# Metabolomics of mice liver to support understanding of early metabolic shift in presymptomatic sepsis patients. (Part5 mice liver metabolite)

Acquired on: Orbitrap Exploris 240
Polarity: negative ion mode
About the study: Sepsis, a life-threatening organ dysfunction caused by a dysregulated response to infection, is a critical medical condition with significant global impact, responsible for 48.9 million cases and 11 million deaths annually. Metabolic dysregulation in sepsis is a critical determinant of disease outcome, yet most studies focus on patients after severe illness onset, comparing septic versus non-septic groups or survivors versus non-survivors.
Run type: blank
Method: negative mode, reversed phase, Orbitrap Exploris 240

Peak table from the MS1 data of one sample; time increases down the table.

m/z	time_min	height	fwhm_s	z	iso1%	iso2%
232.764	1.12	7.7e4	4	-	-	-
141.868	1.12	6.1e4	8	-	-	-
183.848	1.12	5.9e4	5	-	-	-
159.860	1.12	5.7e4	8	-	-	-
223.840	1.12	5.6e4	5	-	-	-
173.876	1.12	5.5e4	11	-	-	-
234.762	1.12	5.3e4	5	-	-	-
189.858	1.12	4.3e4	11	-	-	-
230.766	1.12	3.9e4	5	-	-	-
217.851	1.12	2.7e4	5	-	-	-
176.817	1.14	9.1e4	3	-	-	-
261.816	1.14	7.7e4	2	-	-	-
180.813	1.14	6.7e4	2	-	-	-
267.848	1.14	5.6e4	9	-	-	-
191.867	1.14	3.9e4	17	-	-	-
142.947	1.15	2.3e4	21	-	-	-
155.910	1.16	6.8e4	221	-	-	-
244.884	1.19	1.0e5	3	-	-	-
232.859	1.19	9.7e4	3	-	-	-
224.921	1.19	9.4e4	3	-	-	-
119.908	1.19	8.6e4	3	-	-	-
214.893	1.19	7.6e4	3	-	-	-
85.947	1.19	7.6e4	14	-	-	-
106.944	1.19	7.5e4	4	-	-	-
234.856	1.19	6.6e4	3	-	-	-
124.891	1.19	5.2e4	3	-	-	-
101.934	1.19	4.5e4	3	-	-	-
130.936	1.19	4.1e4	5	-	-	-
215.926	1.19	3.9e4	6	-	-	-
99.926	1.19	3.8e4	3	-	-	-
216.889	1.19	3.6e4	2	-	-	-
152.905	1.19	3.6e4	3	-	-	-
115.921	1.19	3.1e4	5	-	-	-
673.706	1.19	2.9e4	3	-	-	-
132.923	1.19	2.9e4	4	-	-	-
186.898	1.19	2.6e4	2	-	-	-
147.947	1.19	2.5e4	3	-	-	-
134.895	1.19	2.4e4	10	-	-	-
196.926	1.19	2.3e4	5	-	-	-
103.920	1.20	6.3e4	211	-	-	-
539.788	1.28	2.1e4	14	-	-	-
654.720	1.29	3.2e4	16	-	-	-
469.782	1.30	3.0e4	14	-	-	-
646.686	1.30	2.8e4	12	-	-	-
416.797	1.31	3.6e4	24	-	-	-
509.797	1.32	2.9e4	13	-	-	-
210.885	1.39	7.9e4	5	-	-	-
326.830	1.39	7.7e4	7	-	-	-
349.868	1.39	7.3e4	6	-	-	-
159.869	1.39	7.2e4	8	-	-	-
138.907	1.39	6.9e4	4	-	-	-
92.920	1.39	5.5e4	4	-	-	-
193.877	1.39	5.1e4	5	-	-	-
163.929	1.39	4.8e4	4	-	-	-
207.919	1.39	4.7e4	4	-	-	-
339.838	1.39	4.6e4	5	-	-	-
138.860	1.39	3.6e4	5	-	-	-
204.897	1.39	3.5e4	5	-	-	-
209.927	1.39	3.4e4	7	-	-	-
203.906	1.39	3.3e4	6	-	-	-
210.950	1.39	3.2e4	7	-	-	-
159.887	1.39	3.1e4	7	-	-	-
316.801	1.39	2.8e4	7	-	-	-
234.761	1.39	2.8e4	6	-	-	-
185.947	1.39	2.4e4	30	-	-	-
159.916	1.39	2.3e4	3	-	-	-
174.865	1.39	2.2e4	11	-	-	-
341.835	1.39	2.2e4	5	-	-	-
130.875	1.39	2.2e4	4	-	-	-
252.830	1.39	2.2e4	7	-	-	-
158.847	1.39	2.1e4	5	-	-	-
187.861	1.40	8.6e4	5	-	-	-
98.907	1.40	8.2e4	5	-	-	-
183.848	1.40	7.7e4	5	-	-	-
334.838	1.40	6.6e4	6	-	-	-
164.836	1.40	6.6e4	5	-	-	-
197.890	1.40	6.5e4	5	-	-	-
212.882	1.40	6.4e4	5	-	-	-
189.858	1.40	6.0e4	4	-	-	-
153.900	1.40	5.8e4	5	-	-	-
248.887	1.40	5.2e4	5	-	-	-
258.916	1.40	4.7e4	5	-	-	-
185.845	1.40	4.5e4	5	-	-	-
238.858	1.40	4.4e4	5	-	-	-
149.887	1.40	4.1e4	4	-	-	-
328.828	1.40	3.3e4	7	-	-	-
232.764	1.40	3.3e4	6	-	-	-
335.862	1.40	3.2e4	5	-	-	-
240.855	1.40	3.1e4	5	-	-	-
277.877	1.40	2.9e4	6	-	-	-
121.913	1.40	2.7e4	5	-	-	-
180.879	1.40	2.5e4	5	-	-	-
342.871	1.40	2.1e4	5	-	-	-
100.905	1.41	3.7e4	3	-	-	-
237.924	1.42	6.1e4	3	-	-	-
229.892	1.42	3.1e4	3	-	-	-
336.836	1.42	2.5e4	15	-	-	-
242.887	1.54	9.9e4	137	-	-	-
102.934	1.54	9.2e4	49	-	-	-
220.909	1.54	8.3e4	189	-	-	-
125.899	1.54	8.0e4	31	-	-	-
119.908	1.54	7.7e4	4	-	-	-
295.882	1.54	6.5e4	7	-	-	-
157.863	1.54	6.5e4	94	-	-	-
171.879	1.54	6.4e4	129	-	-	-
141.913	1.54	6.3e4	219	-	-	-
136.902	1.54	5.9e4	11	-	-	-
101.934	1.54	5.4e4	6	-	-	-
285.853	1.54	5.0e4	68	-	-	-
87.925	1.54	4.6e4	46	-	-	-
115.921	1.54	4.6e4	4	-	-	-
216.870	1.54	4.4e4	19	-	-	-
203.889	1.54	4.3e4	14	-	-	-
114.918	1.54	4.2e4	4	-	-	-
99.926	1.54	4.1e4	3	-	-	-
130.936	1.54	4.1e4	3	-	-	-
159.860	1.54	3.9e4	71	-	-	-
261.851	1.54	3.8e4	4	-	-	-
181.907	1.54	3.4e4	10	-	-	-
162.934	1.54	3.2e4	14	-	-	-
420.841	1.54	3.0e4	5	-	-	-
244.884	1.54	3.0e4	13	-	-	-
147.947	1.54	2.6e4	5	-	-	-
313.869	1.54	2.3e4	5	-	-	-
332.796	1.54	2.2e4	37	-	-	-
162.893	1.55	9.9e4	5	-	-	-
158.908	1.55	9.7e4	15	-	-	-
461.795	1.55	9.2e4	10	1	23	96
315.864	1.55	8.8e4	9	-	-	-
240.872	1.55	8.8e4	39	-	-	-
160.893	1.55	6.1e4	5	-	-	-
500.784	1.55	6.0e4	10	-	-	-
159.894	1.55	5.8e4	6	-	-	-
190.888	1.55	5.5e4	3	-	-	-
164.895	1.55	5.2e4	4	-	-	-
161.894	1.55	5.1e4	3	-	-	-
469.781	1.55	5.0e4	5	-	-	-
156.895	1.55	4.8e4	5	-	-	-
342.825	1.55	4.5e4	8	-	-	-
213.918	1.55	4.0e4	5	-	-	-
191.936	1.55	3.8e4	4	-	-	-
187.889	1.55	3.1e4	3	-	-	-
158.893	1.55	3.1e4	7	-	-	-
184.890	1.55	2.8e4	5	-	-	-
467.788	1.55	2.7e4	4	-	-	-
350.858	1.55	2.7e4	5	-	-	-
192.890	1.55	2.7e4	5	-	-	-
459.800	1.55	2.4e4	4	1	45	-
188.888	1.55	2.4e4	6	-	-	-
118.993	1.57	6.6e4	134	-	-	-
208.934	1.65	2.3e4	19	-	-	-
255.861	1.70	3.1e4	8	-	-	-
96.970	1.76	2.8e4	54	-	-	-
216.870	1.84	3.8e4	32	-	-	-
334.838	1.85	5.1e4	31	-	-	-
177.957	1.85	2.8e4	39	-	-	-
283.856	1.89	8.2e4	122	-	-	-
165.844	1.89	7.9e4	123	-	-	-
221.947	1.89	6.3e4	40	-	-	-
167.928	1.89	2.8e4	27	-	-	-
211.831	1.90	2.9e4	22	-	-	-
242.852	1.91	2.3e4	36	-	-	-
228.846	1.93	9.8e4	96	-	-	-
255.822	1.93	6.4e4	87	-	-	-
267.848	1.93	3.4e4	39	-	-	-
223.839	1.93	2.7e4	38	-	-	-
164.836	1.94	6.1e4	14	-	-	-
183.848	1.94	4.1e4	17	-	-	-
210.950	1.94	3.2e4	9	-	-	-
199.805	1.95	4.5e4	34	-	-	-
145.941	1.95	4.2e4	9	-	-	-
185.845	1.95	2.7e4	12	-	-	-
228.960	2.00	2.3e4	43	-	-	-
259.816	2.01	2.6e4	48	-	-	-
211.918	2.02	4.3e4	34	-	-	-
145.881	2.06	7.3e4	156	-	-	-
208.934	2.08	2.6e4	9	-	-	-
171.947	2.10	2.3e4	7	-	-	-
119.908	2.15	9.4e4	4	-	-	-
101.934	2.15	5.3e4	3	-	-	-
163.897	2.15	4.6e4	3	-	-	-
115.921	2.15	3.6e4	5	-	-	-
114.949	2.17	2.3e4	34	-	-	-
601.717	2.19	2.3e4	52	-	-	-
102.934	2.21	7.9e4	10	-	-	-
205.936	2.21	5.6e4	139	-	-	-
208.934	2.23	2.6e4	15	-	-	-
218.868	2.26	3.4e4	25	-	-	-
145.941	2.29	5.2e4	18	-	-	-
200.851	2.29	2.2e4	33	-	-	-
232.859	2.34	2.9e4	59	-	-	-
102.934	2.43	7.7e4	8	-	-	-
217.871	2.45	3.0e4	68	-	-	-
208.934	2.45	2.4e4	6	-	-	-
171.904	2.47	2.8e4	35	-	-	-
218.868	2.56	2.5e4	6	-	-	-
216.870	2.59	4.1e4	46	-	-	-
339.838	2.59	2.6e4	13	-	-	-
134.895	2.61	5.0e4	5	-	-	-
101.934	2.61	4.9e4	3	-	-	-
130.937	2.61	3.9e4	3	-	-	-
163.897	2.61	3.8e4	5	-	-	-
177.845	2.61	3.7e4	64	-	-	-
147.947	2.61	3.4e4	3	-	-	-
158.939	2.61	2.8e4	10	-	-	-
324.764	2.61	2.2e4	36	-	-	-
102.934	2.64	7.7e4	8	-	-	-
102.934	2.76	7.4e4	7	-	-	-
267.887	2.76	4.3e4	155	-	-	-
216.871	2.78	4.0e4	11	-	-	-
134.895	2.78	2.6e4	10	-	-	-
102.934	2.79	8.8e4	5	-	-	-
217.871	2.82	3.0e4	82	-	-	-
218.867	2.83	3.4e4	34	-	-	-
101.934	2.95	5.8e4	3	-	-	-
115.921	2.95	5.0e4	4	-	-	-
163.897	2.95	4.7e4	4	-	-	-
99.926	2.95	4.6e4	4	-	-	-
145.923	2.95	2.2e4	8	-	-	-
102.934	3.05	7.9e4	14	-	-	-
408.789	3.08	2.2e4	34	-	-	-
218.868	3.12	2.8e4	31	-	-	-
228.898	3.13	2.7e4	11	-	-	-
216.870	3.16	3.7e4	24	-	-	-
117.929	3.23	3.6e4	169	-	-	-
145.941	3.25	5.7e4	54	-	-	-
102.934	3.32	8.0e4	21	-	-	-
210.885	3.32	2.3e4	16	-	-	-
210.879	3.42	7.4e4	133	-	-	-
119.908	3.42	4.8e4	3	-	-	-
216.870	3.42	3.9e4	36	-	-	-
257.857	3.42	3.3e4	165	-	-	-
660.709	3.42	3.1e4	135	-	-	-
218.868	3.42	2.7e4	40	-	-	-
212.877	3.42	2.6e4	124	-	-	-
115.921	3.44	3.1e4	6	-	-	-
119.908	3.55	6.6e4	5	-	-	-
130.937	3.55	3.6e4	5	-	-	-
224.921	3.55	3.2e4	54	-	-	-
121.906	3.55	2.3e4	14	-	-	-
496.790	3.60	5.9e4	197	-	-	-
457.784	3.63	2.3e4	32	-	-	-
194.924	3.66	2.3e4	62	-	-	-
657.716	3.68	4.6e4	91	-	-	-
119.908	3.69	6.0e4	4	-	-	-
115.921	3.69	4.3e4	5	-	-	-
101.934	3.69	3.5e4	5	-	-	-
554.720	3.73	4.0e4	41	-	-	-
102.934	3.75	9.0e4	42	-	-	-
218.868	3.79	3.6e4	20	-	-	-
208.935	3.80	3.0e4	16	-	-	-
599.718	3.80	2.6e4	51	-	-	-
611.718	3.82	4.9e4	106	-	-	-
646.686	3.83	3.8e4	101	-	-	-
658.716	3.87	2.6e4	22	-	-	-
145.941	3.88	5.8e4	28	-	-	-
216.871	3.89	3.7e4	14	-	-	-
311.852	3.89	2.2e4	113	-	-	-
143.910	3.93	2.4e4	38	-	-	-
119.908	3.94	3.2e4	8	-	-	-
126.905	3.96	2.8e4	42	-	-	-
185.845	4.00	3.3e4	6	-	-	-
276.052	4.02	9.0e4	4	-	-	-
403.008	4.02	6.0e4	5	-	-	-
432.011	4.02	5.9e4	5	-	-	-
187.861	4.02	5.2e4	7	-	-	-
339.838	4.02	4.8e4	6	-	-	-
248.887	4.02	4.2e4	7	-	-	-
153.900	4.02	4.1e4	7	-	-	-
92.920	4.02	3.5e4	7	-	-	-
210.884	4.02	3.3e4	7	-	-	-
548.938	4.02	3.3e4	5	-	-	-
149.887	4.02	3.3e4	6	-	-	-
751.867	4.02	3.2e4	6	-	-	-
238.858	4.02	2.9e4	7	-	-	-
203.906	4.02	2.7e4	7	-	-	-
579.942	4.02	2.3e4	6	-	-	-
379.218	4.03	9.2e4	4	-	-	-
274.859	4.03	8.0e4	250	1	17	-
265.015	4.03	7.8e4	4	-	-	-
283.077	4.03	6.8e4	4	-	-	-
213.918	4.03	6.6e4	6	-	-	-
448.212	4.03	6.2e4	3	-	-	-
231.054	4.03	6.2e4	4	-	-	-
298.050	4.03	6.0e4	4	-	-	-
294.088	4.03	5.7e4	5	-	-	-
336.235	4.03	5.6e4	3	-	-	-
267.012	4.03	5.2e4	4	-	-	-
164.836	4.03	5.2e4	7	-	-	-
302.063	4.03	5.1e4	4	-	-	-
370.196	4.03	4.9e4	3	-	-	-
560.939	4.03	3.4e4	4	1	58	-
143.952	4.03	3.3e4	8	-	-	-
702.096	4.03	3.0e4	4	-	-	-
309.070	4.03	3.0e4	4	-	-	-
589.941	4.03	2.6e4	4	-	-	-
278.049	4.03	2.6e4	3	-	-	-
398.006	4.03	2.4e4	4	-	-	-
345.028	4.03	2.3e4	4	-	-	-
344.038	4.03	2.2e4	3	-	-	-
604.949	4.03	2.2e4	4	-	-	-
343.031	4.04	7.8e4	4	-	-	-
425.224	4.04	6.2e4	4	-	-	-
274.038	4.04	5.0e4	4	-	-	-
300.992	4.04	4.4e4	5	-	-	-
302.989	4.04	3.3e4	5	-	-	-
352.053	4.04	3.3e4	4	-	-	-
320.864	4.04	3.1e4	23	-	-	-
593.937	4.04	2.7e4	4	-	-	-
240.076	4.04	2.5e4	3	-	-	-
605.939	4.04	2.4e4	4	-	-	-
434.011	4.04	2.3e4	6	-	-	-
288.081	4.04	2.3e4	6	-	-	-
183.848	4.05	4.6e4	6	-	-	-
189.858	4.05	3.7e4	7	-	-	-
216.871	4.12	3.8e4	20	-	-	-
159.860	4.12	3.4e4	13	-	-	-
210.879	4.13	5.7e4	10	-	-	-
85.947	4.14	9.3e4	7	-	-	-
119.908	4.14	8.1e4	3	-	-	-
309.856	4.14	5.5e4	58	-	-	-
157.863	4.14	4.9e4	13	-	-	-
101.934	4.14	4.0e4	3	-	-	-
115.921	4.14	3.6e4	5	-	-	-
130.937	4.14	3.5e4	8	-	-	-
99.926	4.14	3.4e4	5	-	-	-
218.868	4.14	3.0e4	17	-	-	-
261.851	4.14	2.9e4	12	-	-	-
225.912	4.14	2.2e4	27	-	-	-
498.785	4.17	8.0e4	58	-	-	-
242.887	4.19	8.3e4	87	-	-	-
500.784	4.19	5.9e4	12	1	16	37
164.895	4.19	3.2e4	34	-	-	-
342.825	4.19	3.0e4	29	-	-	-
539.788	4.19	2.9e4	11	-	-	-
235.942	4.19	2.4e4	12	-	-	-
350.858	4.19	2.2e4	6	-	-	-
102.934	4.20	8.2e4	14	-	-	-
611.718	4.20	5.3e4	83	-	-	-
160.893	4.20	5.0e4	31	-	-	-
654.720	4.20	4.7e4	9	1	40	-
469.781	4.20	4.4e4	9	-	-	-
646.686	4.20	4.0e4	25	1	27	53
305.860	4.20	3.7e4	42	-	-	-
316.870	4.20	2.6e4	13	-	-	-
613.718	4.20	2.2e4	14	-	-	-
601.718	4.20	2.2e4	26	-	-	-
100.905	4.20	2.1e4	4	-	-	-
263.866	4.22	4.9e4	52	-	-	-
599.718	4.22	3.3e4	49	-	-	-
455.787	4.23	4.0e4	71	-	-	-
158.893	4.23	2.7e4	40	-	-	-
190.888	4.24	2.6e4	16	-	-	-
486.787	4.25	3.2e4	7	-	-	-
334.838	4.25	3.0e4	17	-	-	-
138.860	4.25	2.5e4	33	-	-	-
494.790	4.26	9.6e4	154	-	-	-
453.786	4.26	8.2e4	84	1	23	-
98.907	4.29	4.7e4	34	-	-	-
253.965	4.38	3.8e4	11	-	-	-
218.869	4.39	2.3e4	6	-	-	-
455.758	4.43	4.2e4	41	-	-	-
87.009	4.48	3.6e4	143	-	-	-
102.934	4.49	8.3e4	122	-	-	-
216.870	4.49	3.3e4	41	-	-	-
237.933	4.52	7.0e4	4	-	-	-
247.962	4.52	6.6e4	4	-	-	-
227.905	4.52	5.6e4	4	-	-	-
229.902	4.52	3.9e4	5	-	-	-
239.931	4.52	2.2e4	4	-	-	-
191.020	4.53	5.1e4	18	-	-	-
218.868	4.54	2.4e4	16	-	-	-
295.882	4.61	5.0e4	36	-	-	-
274.960	4.65	2.5e4	79	-	-	-
556.719	4.67	3.7e4	60	-	-	-
420.789	4.67	2.2e4	68	-	-	-
215.905	4.71	2.7e4	28	-	-	-
257.914	4.75	7.8e4	175	-	-	-
216.872	4.77	2.6e4	6	-	-	-
133.907	4.78	8.3e4	6	-	-	-
443.758	4.78	2.2e4	33	-	-	-
137.036	4.79	2.7e4	22	-	-	-
566.720	4.83	2.3e4	53	-	-	-
225.916	4.85	4.1e4	3	-	-	-
235.943	4.85	3.3e4	5	-	-	-
220.896	4.85	2.4e4	12	-	-	-
217.851	4.85	2.2e4	47	-	-	-
179.842	4.87	3.3e4	10	-	-	-
178.904	4.89	2.3e4	45	-	-	-
246.965	4.91	4.6e4	143	-	-	-
103.040	4.94	4.8e4	40	-	-	-
408.789	4.97	2.7e4	75	-	-	-
247.885	4.99	2.8e4	77	-	-	-
267.848	5.00	4.3e4	59	-	-	-
404.846	5.05	4.0e4	47	-	-	-
673.705	5.05	2.4e4	41	-	-	-
237.933	5.06	6.1e4	18	-	-	-
229.902	5.06	4.1e4	19	-	-	-
133.907	5.07	9.7e4	22	-	-	-
247.962	5.07	3.9e4	26	-	-	-
